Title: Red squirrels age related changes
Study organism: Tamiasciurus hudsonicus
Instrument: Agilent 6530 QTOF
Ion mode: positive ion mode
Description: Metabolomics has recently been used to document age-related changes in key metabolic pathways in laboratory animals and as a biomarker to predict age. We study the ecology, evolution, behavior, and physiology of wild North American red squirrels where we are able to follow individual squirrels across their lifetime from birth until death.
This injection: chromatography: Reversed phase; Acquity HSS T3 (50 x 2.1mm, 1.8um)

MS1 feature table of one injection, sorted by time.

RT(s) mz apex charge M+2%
1252 414.301 4.7e3 - -
1253 432.312 2.1e4 1 -
1253 313.145 1.2e4 1 -
1253 339.250 5.9e3 1 -
1253 488.271 4.6e3 - -
1253 142.968 3.4e3 - -
1253 91.055 3.3e3 - -
1253 341.216 3.1e3 - -
1257 415.247 3.3e3 - -
1257 351.217 3.1e3 - -
1257 365.211 7.5e3 1 -
1258 205.086 1.2e4 - -
1258 579.296 5.9e3 1 -
1258 455.314 5.2e3 1 -
1258 315.228 5.6e3 - -
1258 333.244 5.1e3 - -
1258 335.223 4.7e3 - -
1258 415.313 4.2e3 - -
1259 330.337 3.2e3 1 -
1259 389.232 6.2e3 1 -
1259 332.262 5.4e3 - -
1260 562.350 5.8e3 1 10
1260 584.332 5.3e3 1 -
1260 278.220 4.0e3 - -
1261 265.179 4.1e3 - -
1264 341.211 3.1e3 - -
1265 397.238 7.1e3 1 -
1266 239.164 1.8e4 1 -
1266 239.166 1.9e4 1 -
1267 302.306 2.3e4 1 -
1267 359.221 5.0e3 - -
1268 326.378 4.5e3 1 -
1269 393.262 1.5e4 1 7
1270 339.249 1.2e4 - -
1270 315.225 3.3e3 - -
1271 319.225 2.2e4 1 8
1271 279.231 1.4e4 1 -
1272 448.342 6.3e3 1 -
1274 293.209 2.2e4 1 -
1274 333.205 1.4e4 1 -
1274 253.216 5.8e3 1 -
1274 383.224 4.0e3 - -
1275 361.235 3.5e3 1 -
1276 365.211 9.0e3 1 -
1276 337.236 5.1e3 1 -
1276 562.349 4.1e3 1 -
1277 265.179 3.7e3 1 -
1277 358.276 9.1e3 - -
1277 540.366 6.2e3 1 -
1278 281.247 1.4e4 1 -
1278 299.258 5.9e3 - -
1278 315.231 4.8e3 1 -
1278 269.210 3.4e3 - -
1278 309.205 5.1e3 - -
1278 355.222 3.2e3 - -
1280 402.359 3.8e3 1 -
1280 371.328 1.1e4 - -
1281 393.306 4.0e3 - -
1281 413.269 5.7e3 1 -
1281 353.235 3.5e3 - -
1282 372.348 2.1e4 1 4
1282 383.222 6.8e3 1 -
1284 385.236 5.0e3 1 -
1285 490.291 1.5e4 1 -
1285 253.632 3.0e3 - -
1288 269.209 1.6e4 1 -
1288 255.232 1.1e4 1 -
1288 269.210 1.8e4 1 -
1288 313.235 6.2e3 1 -
1289 450.357 4.7e3 - -
1289 315.197 3.7e3 1 -
1290 167.021 4.9e3 - -
1290 333.206 4.4e3 1 -
1290 373.240 3.3e3 - -
1291 421.235 8.1e3 - -
1291 397.237 7.9e3 1 -
1291 399.253 4.4e3 - -
1292 301.215 1.5e4 1 -
1292 345.209 9.8e3 1 -
1292 611.427 5.0e3 - -
1293 277.216 9.1e3 1 -
1293 303.233 6.3e3 - -
1293 357.259 6.5e3 1 -
1294 207.174 3.6e3 - -
1294 293.209 2.1e4 1 -
1294 313.236 5.9e3 - -
1294 349.235 5.2e3 - -
1294 253.216 3.4e3 - -
1295 503.333 5.0e3 1 19
1295 347.221 4.5e3 1 -
1295 463.238 4.0e3 - -
1296 637.440 1.9e4 1 -
1296 631.423 1.8e4 1 -
1296 261.220 5.6e3 1 -
1296 927.657 4.7e3 1 -
1296 377.191 4.5e3 - -
1296 429.263 3.5e3 1 -
1296 376.218 3.4e3 - -
1296 653.414 3.4e3 1 -
1296 649.398 3.3e3 - -
